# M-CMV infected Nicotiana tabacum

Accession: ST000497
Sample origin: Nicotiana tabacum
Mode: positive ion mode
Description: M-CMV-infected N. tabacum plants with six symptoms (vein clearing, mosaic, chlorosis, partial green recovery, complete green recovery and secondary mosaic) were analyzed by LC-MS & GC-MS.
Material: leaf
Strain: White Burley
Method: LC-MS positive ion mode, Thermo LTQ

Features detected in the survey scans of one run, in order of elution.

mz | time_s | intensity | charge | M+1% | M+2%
929.6 | 323 | 1.2e4 | - | - | -
461.5 | 323 | 1.1e4 | - | - | -
553.9 | 323 | 1.0e4 | - | - | -
865.0 | 323 | 1.0e4 | - | - | -
996.8 | 323 | 1.0e4 | - | - | -
811.3 | 323 | 9.1e3 | - | - | -
369.3 | 323 | 5.1e4 | - | - | -
626.3 | 323 | 3.0e4 | 1 | 33 | -
907.5 | 323 | 2.7e4 | - | - | -
766.6 | 323 | 2.1e4 | - | - | -
892.7 | 323 | 1.9e4 | - | - | -
884.0 | 323 | 1.7e4 | - | - | -
269.3 | 323 | 1.7e4 | - | - | -
827.9 | 323 | 1.7e4 | 1 | 73 | -
833.8 | 323 | 1.6e4 | - | - | -
387.3 | 323 | 1.4e4 | - | - | -
877.1 | 323 | 1.4e4 | - | - | -
745.4 | 323 | 1.4e4 | 1 | 70 | -
852.3 | 323 | 1.3e4 | 1 | 75 | -
715.6 | 323 | 1.2e4 | - | - | -
536.4 | 323 | 1.2e4 | - | - | -
636.6 | 323 | 1.0e4 | - | - | -
654.5 | 323 | 9.2e3 | - | - | -
353.3 | 324 | 5.5e4 | - | - | -
395.5 | 324 | 3.8e4 | - | - | -
582.8 | 324 | 3.6e4 | - | - | -
834.4 | 324 | 3.6e4 | - | - | -
882.0 | 324 | 2.6e4 | - | - | -
903.5 | 324 | 2.1e4 | - | - | -
771.6 | 324 | 1.6e4 | 1 | 49 | -
758.6 | 324 | 1.5e4 | - | - | -
970.0 | 324 | 1.4e4 | - | - | -
676.7 | 324 | 1.4e4 | - | - | -
914.7 | 324 | 1.3e4 | - | - | -
741.4 | 324 | 1.1e4 | - | - | -
486.4 | 324 | 1.1e4 | - | - | -
625.8 | 324 | 9.9e3 | - | - | -
506.2 | 324 | 3.9e4 | 1 | 52 | -
834.8 | 324 | 3.4e4 | - | - | -
383.4 | 324 | 2.3e4 | 1 | 28 | -
751.8 | 324 | 1.9e4 | - | - | -
905.5 | 324 | 1.3e4 | - | - | -
388.1 | 324 | 1.1e4 | - | - | -
825.4 | 324 | 1.0e4 | - | - | -
960.5 | 324 | 5.2e4 | 1 | 47 | -
638.6 | 324 | 5.1e4 | - | - | -
633.6 | 324 | 5.0e4 | - | - | -
632.6 | 324 | 3.9e4 | - | - | -
420.2 | 324 | 2.8e4 | 1 | 34 | -
717.7 | 324 | 2.5e4 | - | - | -
396.6 | 324 | 2.0e4 | - | - | -
179.3 | 324 | 1.8e4 | - | - | -
419.4 | 324 | 1.8e4 | - | - | -
738.6 | 324 | 1.7e4 | 1 | 67 | -
392.3 | 324 | 1.4e4 | - | - | -
441.5 | 324 | 1.3e4 | - | - | -
869.9 | 324 | 1.3e4 | - | - | -
784.4 | 324 | 1.3e4 | - | - | -
652.4 | 324 | 1.2e4 | - | - | -
558.8 | 324 | 1.2e4 | - | - | -
628.5 | 324 | 1.1e4 | - | - | -
993.6 | 324 | 1.1e4 | - | - | -
958.4 | 324 | 1.1e4 | - | - | -
606.6 | 324 | 1.1e4 | - | - | -
284.4 | 324 | 9.9e3 | - | - | -
415.6 | 324 | 9.2e3 | - | - | -
662.9 | 324 | 9.1e3 | - | - | -
960.2 | 325 | 4.5e4 | 1 | 55 | -
576.7 | 325 | 3.3e4 | - | - | -
231.3 | 325 | 2.8e4 | - | - | -
881.4 | 325 | 2.5e4 | - | - | -
233.3 | 325 | 2.3e4 | - | - | -
644.9 | 325 | 2.0e4 | - | - | -
321.3 | 325 | 1.8e4 | - | - | -
965.0 | 325 | 1.6e4 | - | - | -
464.9 | 325 | 1.6e4 | - | - | -
607.3 | 325 | 1.5e4 | - | - | -
953.9 | 325 | 1.3e4 | - | - | -
627.8 | 325 | 1.2e4 | - | - | -
951.9 | 325 | 1.1e4 | - | - | -
195.2 | 325 | 1.1e4 | - | - | -
978.7 | 325 | 1.0e4 | - | - | -
946.7 | 325 | 1.0e4 | - | - | -
825.7 | 325 | 9.5e3 | - | - | -
358.3 | 325 | 9.2e3 | - | - | -
482.3 | 325 | 1.1e4 | - | - | -
762.4 | 325 | 1.0e4 | - | - | -
947.8 | 325 | 1.0e4 | - | - | -
869.1 | 325 | 9.6e3 | - | - | -
950.7 | 325 | 9.3e3 | - | - | -
540.6 | 326 | 2.7e4 | - | - | -
297.3 | 326 | 1.8e4 | - | - | -
690.4 | 326 | 1.6e4 | - | - | -
884.8 | 326 | 1.1e4 | - | - | -
608.5 | 326 | 1.1e4 | - | - | -
623.6 | 326 | 9.5e3 | - | - | -
390.3 | 326 | 2.4e4 | - | - | -
620.6 | 326 | 2.2e4 | - | - | -
663.7 | 326 | 2.1e4 | - | - | -
995.6 | 326 | 1.7e4 | - | - | -
